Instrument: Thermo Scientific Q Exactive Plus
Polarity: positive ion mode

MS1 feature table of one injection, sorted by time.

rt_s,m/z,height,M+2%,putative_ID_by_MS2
38,146.1650,9.6e6,-,spermidine; C7H19N3 [M+H]+
40,84.9598,1.7e8,1,
40,82.0140,1.6e8,21,
40,90.5258,1.5e8,-,
40,103.1228,1.2e7,-,
40,151.0351,2.8e8,15,
40,84.9597,2.4e8,1,
40,82.5372,1.7e8,-,
40,94.0449,1.2e8,-,
40,241.9993,9.9e7,26,
40,81.5207,6.9e7,-,
40,83.5359,5.3e7,-,
40,265.0153,5.0e7,27,
40,223.9888,4.0e7,27,
40,257.9769,3.8e7,14,
40,129.0199,3.2e7,-,
40,152.0359,3.2e7,6,
40,83.0376,3.1e7,-,
40,95.0437,2.0e7,-,
40,218.9835,1.6e7,23,
40,94.5453,1.6e7,-,
40,136.0079,1.3e7,-,
40,234.9610,1.1e7,14,
40,94.5466,1.0e7,-,
40,200.9726,1.0e7,32,
40,280.9929,9.5e6,14,
40,111.0390,8.2e6,-,
40,92.0426,7.2e6,11,
40,139.5271,7.1e6,-,
40,182.9620,4.8e6,-,
40,260.0100,4.6e6,27,
40,283.0259,4.6e6,30,
40,328.8975,4.5e6,-,
40,91.0243,4.5e6,-,
40,162.0072,4.4e6,-,
40,108.5362,4.3e6,-,
40,273.9544,4.3e6,-,
41,110.0085,3.5e8,15,
41,90.5257,2.8e8,-,
41,125.9861,2.7e8,1,
41,128.0191,2.7e8,15,
41,82.0139,2.3e8,14,
41,99.5310,8.5e7,-,
41,100.0242,8.4e7,23,
41,167.0126,7.0e7,-,
41,123.0401,7.0e7,13,
41,239.9664,7.0e7,16,
41,91.5422,6.8e7,-,
41,143.9967,6.7e7,-,
41,216.9505,4.7e7,13,
41,86.0965,4.4e7,-,
41,83.0147,3.0e7,4,
41,198.9397,2.5e7,14,
41,214.9173,2.3e7,-,
41,169.0456,2.3e7,13,
41,146.0297,2.1e7,13,
41,86.9927,2.0e7,12,
41,102.9701,2.0e7,-,
41,112.0868,1.7e7,-,
41,83.0388,1.6e7,-,
41,97.9912,1.5e7,-,
41,255.9439,1.2e7,-,
41,92.5410,1.2e7,-,
41,101.0250,1.1e7,-,
41,232.9280,1.0e7,-,
41,105.0032,8.0e6,-,
41,124.0410,8.0e6,-,
41,88.9525,7.6e6,-,
41,95.0602,7.6e6,-,
41,92.5221,7.5e6,-,
41,185.0232,7.5e6,-,
41,103.0502,6.6e6,-,
41,141.0507,6.3e6,15,
41,118.0347,6.1e6,18,
41,92.0439,4.6e6,-,
41,147.5158,4.2e6,-,
41,353.9464,4.1e6,29,
42,84.0808,7.1e7,-,
42,188.1755,2.0e7,-,N1-Acetylspermidine; C9H21N3O [M+H]+
42,91.0274,1.7e7,-,
42,129.5760,4.7e6,-,
43,147.1125,6.8e8,-,
43,130.0861,3.0e8,-,C6H12NO2+
43,133.0970,3.9e7,-,
43,116.0704,2.6e7,-,
43,309.1653,1.8e7,-,fructosyl-lysine; C12H24N2O7 [M+H]+
43,129.1021,1.3e7,-,
43,231.0650,1.0e7,-,
43,215.0876,8.8e6,-,
43,115.0864,7.1e6,-,
43,146.0811,4.1e6,-,
43,156.0767,1.1e8,-,C6H9N3O2 [M+H]+
43,175.1188,3.2e7,-,Arginine; C6H14N4O2 [M+H]+
43,110.0712,2.0e7,-,
43,189.1595,1.9e7,-,Nepsilon;nepsilon;nepsilon-trimethyllysine; C9H20N2O2 [M+H]+
44,185.0685,5.5e6,-,
44,194.0325,4.6e6,-,
45,265.1116,2.8e7,-,C12H17N4OS+
45,246.1810,2.4e7,-,
45,169.0972,7.0e6,-,
45,151.6255,5.5e6,-,
45,122.0709,3.9e6,-,
46,106.0497,8.7e7,-,
46,185.0321,2.3e7,-,
46,88.0393,1.6e7,-,
46,133.0602,1.1e7,-,
46,277.1392,7.2e6,-,
46,202.1912,3.9e6,-,
46,147.0763,1.3e8,-,Glutamine; C5H10N2O3 [M+H]+
46,134.0446,1.3e8,-,
46,214.0586,9.1e7,7,
46,253.1293,2.5e7,-,
46,105.1102,1.6e7,-,
46,244.1654,1.2e7,-,C11H22N3O3+
46,116.0341,1.0e7,-,
46,203.1501,8.6e6,-,
46,255.1336,7.9e6,-,
46,167.0735,7.8e6,-,
46,163.9777,6.6e6,-,
46,225.1231,4.4e6,-,
46,198.0846,4.3e6,-,
46,162.1487,4.2e6,-,
46,262.1032,4.1e6,-,
46,224.1127,3.9e6,-,
47,148.0602,7.0e8,1,
47,176.1028,4.0e8,1,Citrulline; C6H13N3O3 [M+H]+
47,159.0763,2.3e8,-,
47,90.0549,2.1e8,1,
47,130.0497,2.1e8,1,
47,120.0654,1.8e8,-,
47,84.0445,9.7e7,-,
47,102.0549,5.3e7,-,
47,272.1714,1.3e7,-,Prolylarginine; C11H21N5O3 [M+H]+
47,166.0532,9.6e6,-,
47,115.0865,8.4e6,-,
47,219.0265,7.4e6,-,
47,162.1123,7.4e6,-,
47,381.0788,5.8e6,-,
47,177.0869,5.7e6,-,
47,186.0161,4.7e6,-,
47,177.1003,4.3e6,-,
47,273.0748,4.1e6,-,
48,276.1189,9.3e6,-,
48,235.0923,8.4e6,-,
48,490.1759,4.7e6,-,
48,266.0869,4.7e6,-,
48,191.1024,4.4e6,-,
48,187.0712,4.2e6,-,
48,146.1174,5.9e8,-,C7H16NO2+
48,160.0967,1.8e8,-,
48,171.0763,3.6e7,-,
48,161.0919,1.7e7,-,
48,175.0712,1.3e7,-,
48,249.1079,1.2e7,-,C9H17N2O6+
48,142.0692,1.1e7,-,
48,205.0818,1.1e7,-,
48,132.1382,1.0e7,-,
48,310.1129,8.1e6,-,
49,116.0704,6.3e8,-,
49,104.0705,8.2e7,-,
49,189.1231,4.2e7,-,
49,114.0913,1.9e7,-,
49,260.0529,9.3e6,-,
49,369.1498,6.5e6,-,
49,86.0601,4.6e6,-,
49,162.0760,4.6e6,-,
49,132.0968,4.5e6,-,
50,118.0860,7.5e7,-,
50,204.0865,2.8e7,-,C8H14NO5+
50,222.0971,1.6e7,-,C8H16NO6+
50,277.1028,1.6e7,-,
50,219.0974,1.5e7,-,C8H15N2O5+
50,186.0759,1.4e7,-,C8H12NO4+
50,190.1435,1.3e7,-,
50,218.1022,1.1e7,-,
50,144.1018,1.0e7,-,
50,201.0867,9.7e6,-,
50,246.1084,6.7e6,-,
50,256.0812,6.4e6,-,
50,176.0919,4.6e6,-,
50,244.0926,4.4e6,-,
50,160.1331,7.5e8,-,C8H18NO2+
50,141.0657,1.6e8,-,
50,139.0501,1.1e8,-,
50,137.0457,8.9e7,-,
50,145.1335,8.7e7,-,
50,187.1076,5.4e7,-,
50,119.0895,5.1e7,-,
50,174.0760,4.8e7,-,C7H12NO4+
50,123.0551,4.4e7,-,
50,217.1183,4.2e7,-,
50,247.1287,3.9e7,-,C10H19N2O5+
50,173.0920,3.8e7,-,
50,231.0975,2.9e7,-,
50,203.1024,2.9e7,-,
50,230.1135,2.8e7,-,
50,86.0964,1.9e7,-,C5H12N+
50,227.1025,1.9e7,-,
50,245.1131,1.8e7,-,
50,146.1538,1.5e7,-,
